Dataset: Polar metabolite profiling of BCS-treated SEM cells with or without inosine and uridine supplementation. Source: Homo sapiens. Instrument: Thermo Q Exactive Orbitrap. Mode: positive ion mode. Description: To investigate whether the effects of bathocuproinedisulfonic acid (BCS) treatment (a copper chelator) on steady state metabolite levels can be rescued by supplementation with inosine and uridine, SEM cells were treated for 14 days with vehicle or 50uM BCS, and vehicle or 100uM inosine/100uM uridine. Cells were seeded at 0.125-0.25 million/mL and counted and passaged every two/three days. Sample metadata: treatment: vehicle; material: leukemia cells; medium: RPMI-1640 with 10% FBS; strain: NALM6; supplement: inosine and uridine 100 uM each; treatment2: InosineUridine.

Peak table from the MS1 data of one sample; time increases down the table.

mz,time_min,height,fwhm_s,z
141.139,5.97,1.3e5,10,-
460.977,5.97,1.1e5,28,-
379.972,5.97,8.6e4,14,-
658.508,5.97,8.2e4,7,-
157.170,5.99,4.3e5,16,-
157.097,5.99,4.0e5,25,-
89.997,5.99,1.3e5,6,-
103.131,5.99,1.1e5,16,-
186.124,5.99,8.2e4,7,-
830.456,5.99,6.8e4,8,-
116.106,6.01,2.0e5,10,-
421.959,6.01,1.5e5,28,-
71.939,6.01,1.3e5,5,-
166.123,6.01,1.1e5,14,-
90.659,6.01,7.2e4,14,-
308.279,6.01,6.6e4,15,-
230.186,6.03,3.3e5,12,-
90.547,6.03,2.2e5,33,-
152.034,6.03,1.0e5,9,-
147.121,6.03,8.8e4,9,-
815.465,6.03,8.8e4,14,-
702.536,6.03,6.2e4,12,-
116.104,6.05,8.0e5,8,-
830.904,6.05,1.6e5,21,-
262.128,6.05,1.4e5,27,-
496.939,6.05,1.2e5,20,-
167.048,6.05,1.2e5,16,-
343.259,6.05,1.0e5,21,-
286.248,6.05,9.7e4,10,-
770.566,6.05,7.3e4,5,-
116.036,6.07,5.8e5,7,-
459.974,6.07,3.9e5,23,-
143.154,6.07,2.5e5,13,-
228.086,6.07,2.3e5,15,-
501.002,6.07,1.8e5,24,-
302.243,6.07,1.2e5,6,-
237.169,6.07,7.2e4,12,-
140.002,6.07,6.8e4,8,-
165.051,6.09,7.7e5,23,-
101.107,6.09,2.0e5,10,-
116.085,6.09,1.6e5,24,-
124.024,6.09,1.5e5,24,-
400.305,6.09,1.2e5,67,-
436.931,6.11,2.5e5,36,-
116.080,6.11,2.1e5,9,-
185.165,6.11,2.0e5,14,-
312.165,6.11,1.7e5,9,-
367.005,6.12,9.3e5,6,-
146.117,6.12,8.9e5,32,-
251.123,6.12,6.7e5,13,-
202.071,6.12,6.5e5,44,-
162.076,6.12,5.6e5,13,-
206.102,6.12,4.9e5,14,-
273.071,6.12,4.9e5,8,-
213.087,6.12,4.2e5,14,-
219.123,6.12,4.0e5,12,-
278.123,6.12,3.8e5,13,-
205.082,6.12,3.5e5,13,-
276.071,6.12,3.5e5,15,-
190.107,6.12,3.0e5,31,-
191.102,6.12,2.6e5,5,-
188.092,6.12,2.4e5,29,-
259.115,6.12,2.1e5,9,-
332.145,6.12,2.0e5,12,-
342.102,6.12,1.9e5,9,-
258.108,6.12,1.8e5,12,-
237.133,6.12,1.7e5,7,-
260.112,6.12,1.4e5,8,-
140.034,6.12,1.2e5,12,-
181.028,6.12,1.2e5,17,-
157.061,6.14,7.8e5,12,-
463.088,6.14,6.6e5,17,1
244.094,6.14,4.9e5,14,-
182.048,6.14,4.6e5,12,-
167.081,6.14,4.0e5,17,-
267.107,6.14,3.7e5,12,-
190.071,6.14,3.2e5,14,-
200.055,6.14,3.1e5,13,-
184.060,6.14,2.6e5,20,-
188.055,6.14,2.6e5,15,-
155.010,6.14,2.5e5,12,-
158.045,6.14,2.3e5,13,-
277.055,6.14,2.3e5,20,-
462.092,6.14,2.2e5,17,-
539.007,6.14,2.2e5,10,-
306.081,6.14,2.2e5,10,-
272.076,6.14,2.1e5,12,-
186.112,6.14,2.1e5,13,-
127.050,6.14,2.1e5,33,-
247.128,6.14,1.7e5,8,-
542.960,6.14,1.6e5,9,-
346.054,6.14,1.5e5,8,-
251.113,6.14,1.5e5,8,-
345.165,6.14,1.4e5,12,-
201.039,6.14,1.4e5,14,-
254.159,6.14,1.4e5,9,-
304.150,6.14,1.3e5,9,-
225.087,6.14,1.2e5,7,-
303.082,6.16,9.3e5,12,-
192.087,6.16,4.5e5,35,-
230.066,6.16,3.5e5,14,-
480.115,6.16,2.4e5,13,-
227.066,6.16,1.9e5,8,-
246.061,6.16,1.5e5,12,-
357.081,6.16,1.3e5,7,-
304.066,6.16,1.3e5,12,-
253.128,6.16,1.3e5,14,-
239.066,6.16,1.0e5,13,-
158.081,6.16,9.0e4,7,-
233.065,6.18,7.0e5,14,-
387.103,6.18,2.6e5,13,-
786.163,6.18,2.5e5,12,-
710.997,6.18,1.7e5,10,-
303.191,6.18,1.6e5,9,-
270.154,6.18,1.5e5,12,-
281.113,6.18,1.2e5,8,-
259.044,6.18,1.1e5,8,-
404.118,6.18,1.1e5,8,-
249.060,6.18,1.1e5,7,-
538.004,6.20,7.3e5,13,-
187.108,6.20,6.9e5,13,-
116.105,6.20,6.1e5,9,-
836.913,6.20,5.1e5,15,1
241.117,6.20,3.0e5,16,-
189.123,6.20,2.3e5,25,-
268.139,6.20,1.5e5,7,-
90.091,6.22,6.0e5,15,-
154.050,6.22,2.4e5,43,-
160.060,6.22,2.1e5,50,-
447.055,6.22,1.8e5,25,-
297.071,6.22,1.6e5,10,-
440.943,6.22,1.4e5,54,-
852.886,6.22,1.4e5,13,-
117.077,6.22,1.3e5,16,-
290.268,6.22,1.1e5,45,-
217.118,6.24,5.0e5,13,-
424.089,6.24,4.6e5,25,-
103.039,6.24,3.9e5,32,-
424.107,6.24,2.3e5,13,-
263.191,6.24,2.1e5,12,-
359.253,6.24,2.0e5,40,-
345.080,6.24,1.5e5,10,-
744.553,6.24,1.3e5,9,-
273.108,6.24,1.2e5,10,-
121.069,6.26,6.5e5,35,-
142.050,6.26,3.8e5,35,-
144.096,6.26,3.2e5,18,-
441.103,6.26,3.1e5,16,-
485.071,6.26,2.4e5,20,-
347.097,6.26,2.1e5,27,-
433.108,6.26,2.1e5,10,-
344.133,6.26,2.1e5,13,-
114.055,6.26,1.7e5,15,-
462.162,6.26,1.5e5,12,-
174.128,6.26,1.2e5,83,-
124.039,6.26,1.2e5,31,-
172.060,6.28,4.9e5,42,-
85.028,6.28,3.2e5,21,-
113.107,6.28,2.8e5,24,-
187.071,6.28,2.5e5,16,-
324.092,6.28,1.7e5,13,-
375.091,6.28,1.6e5,14,-
181.050,6.28,1.1e5,25,-
384.152,6.30,9.0e5,14,-
289.072,6.30,7.2e5,25,-
555.112,6.30,4.7e5,16,-
183.029,6.30,4.3e5,15,-
445.153,6.30,3.7e5,13,-
142.096,6.30,3.3e5,14,-
87.044,6.30,2.8e5,20,-
172.133,6.30,2.7e5,73,-
377.088,6.30,1.9e5,9,-
196.060,6.30,1.5e5,15,-
242.066,6.30,1.5e5,17,-
230.113,6.30,1.4e5,14,-
302.086,6.30,1.2e5,9,-
116.075,6.32,7.7e5,16,-
210.097,6.32,7.1e5,20,-
156.074,6.32,5.8e5,14,-
174.076,6.32,5.5e5,28,-
164.055,6.32,4.2e5,35,-
288.076,6.32,2.5e5,20,-
118.065,6.32,2.2e5,22,-
386.157,6.32,2.2e5,10,-
515.120,6.32,2.0e5,16,-
386.168,6.32,2.0e5,17,-
187.180,6.32,1.8e5,42,-
768.588,6.32,1.4e5,6,-
86.060,6.32,1.4e5,14,-
779.518,6.32,1.2e5,8,-
127.076,6.34,9.7e5,14,-
319.063,6.34,6.1e5,25,-
119.049,6.34,6.0e5,15,-
147.044,6.34,5.5e5,18,-
163.116,6.34,4.9e5,23,-
367.049,6.34,4.8e5,25,-
149.044,6.34,4.2e5,17,-
457.303,6.34,4.0e5,80,-
141.018,6.34,4.0e5,17,-
173.081,6.34,3.6e5,18,-
323.108,6.34,3.6e5,20,-
113.023,6.34,3.4e5,20,-
155.034,6.34,2.4e5,16,-
681.028,6.34,2.2e5,20,-
271.062,6.34,2.2e5,21,-
167.034,6.34,1.8e5,52,-
71.013,6.34,1.7e5,15,-
97.028,6.34,1.5e5,9,-
155.045,6.34,1.4e5,24,-
127.039,6.34,1.2e5,8,-
413.021,6.34,1.2e5,8,-
243.050,6.36,3.3e5,25,-
260.076,6.36,2.6e5,43,-
262.963,6.36,2.4e5,18,-
198.089,6.36,2.4e5,14,-
185.044,6.36,2.1e5,25,-
533.131,6.36,1.9e5,14,-
129.091,6.36,1.5e5,10,-
280.162,6.36,1.4e5,35,-
399.146,6.37,7.8e5,14,-
116.075,6.37,6.0e5,8,-
389.120,6.37,5.3e5,22,-
209.044,6.37,4.6e5,23,-
462.361,6.37,3.4e5,89,-
274.103,6.37,3.1e5,15,-
301.032,6.37,3.0e5,25,-
173.044,6.37,2.2e5,22,-
218.066,6.37,1.9e5,50,-
453.173,6.37,1.9e5,7,-
245.194,6.37,1.8e5,74,-
203.055,6.37,1.6e5,15,-
326.084,6.37,1.5e5,14,-
349.038,6.37,1.2e5,21,-
87.399,6.37,1.1e5,29,-
247.093,6.39,8.3e5,6,-
221.113,6.39,6.7e5,30,-
171.076,6.39,4.7e5,23,-
262.092,6.39,4.6e5,28,-
261.108,6.39,3.4e5,16,-
161.092,6.39,2.2e5,31,-
164.092,6.39,2.0e5,49,-
277.102,6.39,1.9e5,28,-
706.536,6.39,1.5e5,35,-
172.141,6.39,1.3e5,8,-
353.324,6.39,1.2e5,16,-
275.160,6.41,5.2e5,13,-
237.108,6.41,3.6e5,14,-
394.170,6.41,3.0e5,20,-
144.065,6.41,2.5e5,60,-
312.114,6.41,2.1e5,42,-
314.146,6.41,1.9e5,65,-
450.170,6.41,1.8e5,10,-
286.248,6.41,1.2e5,31,-
237.169,6.41,1.1e5,7,-
420.319,6.41,1.1e5,21,-
162.040,6.43,5.7e5,17,-
301.053,6.43,3.0e5,37,-
119.034,6.43,2.8e5,18,-
133.105,6.43,1.7e5,24,-
144.102,6.43,1.5e5,24,-
325.124,6.43,1.5e5,12,-
188.128,6.43,1.4e5,9,-
782.567,6.43,1.4e5,35,-
294.116,6.43,1.3e5,58,-
212.164,6.45,3.2e5,75,-
229.082,6.45,3.0e5,10,-
772.618,6.45,2.6e5,59,1
339.139,6.45,2.3e5,16,-
186.076,6.45,1.9e5,57,-
401.187,6.45,1.8e5,18,-
380.154,6.45,1.8e5,22,-
172.097,6.45,1.7e5,20,-
506.257,6.45,1.6e5,10,-
124.039,6.45,1.3e5,24,-
234.097,6.47,7.3e5,50,-
294.081,6.47,7.1e5,39,1
246.001,6.47,4.6e5,18,-
385.128,6.47,3.8e5,16,-
236.076,6.47,2.2e5,22,-
150.076,6.47,2.1e5,27,-
302.243,6.47,1.8e5,69,-
763.596,6.47,1.8e5,46,-
91.054,6.47,1.7e5,81,-
366.139,6.47,1.7e5,42,-
101.023,6.47,1.6e5,20,-
813.618,6.47,1.6e5,30,-
208.170,6.47,1.6e5,73,-
342.103,6.47,1.4e5,29,-
246.061,6.47,1.4e5,15,-
570.457,6.47,1.3e5,59,-
768.588,6.47,1.1e5,30,-
249.108,6.49,7.4e5,17,-
176.092,6.49,5.2e5,15,-
134.081,6.49,3.4e5,21,-
814.461,6.49,3.2e5,32,1
206.066,6.49,2.6e5,36,-
137.046,6.49,2.2e5,30,-
234.077,6.49,1.9e5,35,-
255.127,6.49,1.5e5,16,-
366.053,6.49,1.3e5,17,-
258.061,6.49,1.3e5,22,-
794.603,6.49,1.1e5,15,-
368.098,6.49,1.1e5,7,-
173.056,6.51,6.6e5,36,-
223.081,6.51,5.5e5,12,-
329.047,6.51,5.5e5,21,-
150.058,6.51,4.1e5,35,-
354.336,6.51,2.9e5,65,-
426.124,6.51,2.9e5,20,-
227.183,6.51,2.9e5,80,-
138.076,6.51,2.6e5,31,-
814.629,6.51,2.1e5,40,-
748.614,6.51,1.8e5,62,-
745.592,6.51,1.7e5,34,-
133.032,6.51,1.6e5,34,-
139.039,6.51,1.4e5,17,-
155.107,6.51,1.1e5,8,-
130.061,6.51,1.0e5,7,-
150.112,6.51,1.0e5,12,-
158.081,6.53,4.6e5,15,-
247.129,6.53,4.5e5,22,-
201.087,6.53,3.9e5,37,-
148.097,6.53,3.4e5,55,-
193.159,6.53,1.7e5,81,-
201.051,6.53,1.5e5,31,-
178.071,6.53,1.3e5,30,-
177.076,6.53,1.2e5,8,-
155.081,6.53,1.1e5,43,-
244.129,6.55,5.6e5,17,-
215.055,6.55,3.7e5,22,-
347.058,6.55,2.0e5,36,-
219.057,6.55,1.4e5,66,-
810.132,6.57,4.2e5,19,-
213.123,6.57,2.6e5,36,-
216.087,6.57,2.0e5,38,-
778.515,6.57,1.2e5,17,-
230.066,6.57,1.2e5,31,-
413.021,6.57,1.1e5,7,-
280.102,6.61,4.0e5,27,-
243.097,6.61,2.6e5,27,-
270.118,6.61,2.2e5,57,-
316.063,6.61,1.9e5,25,-
217.071,6.61,1.7e5,51,-
252.071,6.61,1.5e5,15,-
126.055,6.61,1.4e5,50,-
112.076,6.61,1.4e5,25,-
385.074,6.61,1.1e5,8,-
472.240,6.61,1.1e5,14,-
257.026,6.62,6.0e5,13,-
279.118,6.62,5.9e5,15,-
130.086,6.62,1.9e5,49,-
773.622,6.62,1.3e5,19,-
811.134,6.62,1.3e5,14,-
506.257,6.62,1.2e5,6,-
245.113,6.62,1.2e5,17,-
168.069,6.62,1.1e5,42,-
256.093,6.62,1.1e5,17,-
172.116,6.62,9.4e4,7,-
275.073,6.64,3.3e5,24,-
116.104,6.64,2.3e5,17,-
518.257,6.64,1.0e5,14,-
810.599,6.66,3.4e5,46,-
149.027,6.66,2.5e5,13,-
154.044,6.66,1.4e5,12,-
403.084,6.66,1.1e5,12,-
196.060,6.68,1.9e5,34,-
227.102,6.68,1.7e5,13,-
123.040,6.68,1.5e5,23,-
156.102,6.68,1.4e5,68,-
175.148,6.68,1.2e5,16,-
353.324,6.68,1.0e5,13,-
190.050,6.70,1.9e5,79,-
233.085,6.70,1.4e5,20,-
307.113,6.70,1.4e5,16,-
379.086,6.70,1.3e5,10,-
253.111,6.70,1.3e5,24,-
315.174,6.70,1.2e5,9,-
775.638,6.70,1.2e5,10,-
372.141,6.72,4.1e5,15,-
176.139,6.72,1.7e5,28,-
387.089,6.72,1.1e5,13,-
174.128,6.72,1.1e5,20,-
155.082,6.72,8.7e4,8,-
203.055,6.72,8.7e4,12,-
444.379,6.74,5.8e5,89,-
204.087,6.74,4.9e5,52,-
248.076,6.74,2.5e5,50,-
149.060,6.74,1.4e5,64,-
225.048,6.74,1.1e5,5,-
665.464,6.74,9.9e4,13,-
147.092,6.76,2.6e5,65,-
412.389,6.76,2.1e5,81,-
89.034,6.76,2.0e5,28,-
203.103,6.78,8.1e5,27,-
167.045,6.78,2.9e5,20,-
392.135,6.78,1.8e5,20,-
98.984,6.78,1.5e5,16,-
160.097,6.78,1.4e5,64,-
186.124,6.78,1.1e5,31,-
138.091,6.78,1.1e5,25,-
